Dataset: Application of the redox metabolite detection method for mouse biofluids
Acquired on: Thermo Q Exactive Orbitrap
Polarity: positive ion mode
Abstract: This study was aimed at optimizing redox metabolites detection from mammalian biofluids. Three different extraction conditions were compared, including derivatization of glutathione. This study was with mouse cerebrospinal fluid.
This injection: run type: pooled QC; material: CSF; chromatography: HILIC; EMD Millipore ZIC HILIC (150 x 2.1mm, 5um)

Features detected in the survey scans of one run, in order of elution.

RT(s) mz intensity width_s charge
1021 195.088 1.9e4 30 -
1023 251.070 2.0e4 18 -
1023 380.336 1.6e4 11 -
1026 686.199 1.9e4 33 -
1026 84.044 1.8e4 44 -
1026 215.973 1.7e4 26 -
1026 512.415 1.6e4 18 -
1027 278.268 2.2e4 20 -
1027 138.103 1.9e4 11 -
1027 154.050 1.9e4 8 -
1027 309.227 1.7e4 33 -
1027 340.915 1.7e4 21 -
1027 116.016 1.6e4 17 -
1029 139.018 9.6e4 14 -
1029 140.107 2.6e4 134 -
1029 539.163 2.2e4 8 -
1029 413.884 2.2e4 137 -
1029 129.091 1.8e4 21 -
1030 405.299 2.3e4 30 -
1030 444.331 2.1e4 77 -
1030 158.137 2.0e4 29 -
1030 154.123 1.9e4 27 -
1030 159.157 1.8e4 12 -
1032 194.154 2.2e4 133 -
1032 100.039 1.9e4 18 -
1032 180.087 1.7e4 21 -
1033 140.082 1.9e4 21 -
1033 227.200 1.7e4 23 -
1035 150.027 3.5e4 72 -
1035 352.921 3.5e4 121 -
1035 220.919 3.1e4 80 -
1035 452.880 2.7e4 256 -
1035 488.300 2.3e4 23 -
1035 91.054 2.0e4 38 -
1035 142.134 1.9e4 9 -
1035 154.134 1.7e4 15 -
1035 200.128 1.6e4 20 -
1036 334.872 2.0e4 32 -
1036 224.185 1.9e4 18 -
1036 179.128 1.7e4 20 -
